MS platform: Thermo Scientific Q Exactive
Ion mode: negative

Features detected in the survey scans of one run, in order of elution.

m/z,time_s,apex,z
99.047,1091,4.1e4,-
136.017,1092,3.6e4,-
140.963,1094,3.4e5,-
96.939,1094,2.9e5,-
141.071,1094,1.6e5,-
94.951,1094,1.3e5,-
78.936,1094,9.4e4,-
131.035,1094,8.1e4,-
154.940,1094,6.2e4,-
91.030,1094,5.4e4,-
385.016,1094,4.8e4,-
155.065,1095,1.1e5,-
97.000,1095,2.9e5,-
186.125,1095,2.0e5,-
97.000,1097,2.7e5,-
141.071,1098,2.5e5,-
173.032,1098,8.8e4,-
91.030,1098,4.8e4,-
156.998,1101,1.7e5,-
96.985,1101,7.2e4,-
96.999,1102,1.6e5,-
141.071,1104,2.9e5,-
91.030,1104,7.0e4,-
140.964,1105,2.5e5,-
94.951,1105,1.3e5,-
145.043,1105,1.0e5,-
96.999,1105,8.6e4,-
173.178,1106,6.1e4,-
96.960,1106,2.0e5,-
96.985,1106,7.3e4,-
96.939,1107,3.0e5,-
95.010,1107,1.1e5,-
247.990,1108,5.3e4,-
96.939,1109,2.7e5,-
145.043,1109,7.2e4,-
141.070,1110,1.8e5,-
278.001,1110,1.2e5,-
155.065,1110,5.9e4,-
173.032,1110,4.6e4,-
91.030,1112,8.0e4,-
140.964,1113,2.1e5,-
96.960,1114,1.8e5,-
154.941,1114,5.9e4,-
313.931,1114,1.8e5,-
97.000,1115,2.9e5,-
95.010,1115,1.3e5,-
78.981,1115,9.2e4,-
155.063,1115,5.9e4,-
91.030,1117,8.9e4,-
96.939,1118,2.7e5,-
140.964,1118,1.8e5,-
96.985,1120,6.5e4,-
141.071,1120,1.6e5,-
98.974,1120,1.5e5,-
95.011,1120,1.1e5,-
78.981,1120,7.5e4,-
145.155,1120,4.4e4,-
96.939,1122,2.8e5,-
96.961,1122,1.6e5,-
94.951,1122,1.3e5,-
78.936,1122,9.1e4,-
96.985,1124,7.3e4,-
141.070,1124,1.6e5,-
155.063,1124,5.2e4,-
97.000,1125,2.8e5,-
78.937,1125,7.8e4,-
97.000,1126,7.6e4,-
122.025,1127,3.7e4,-
96.985,1128,7.1e4,-
96.960,1129,2.1e5,-
98.974,1129,1.5e5,-
96.985,1131,6.6e4,-
96.960,1137,2.1e5,-
98.974,1138,1.3e5,-
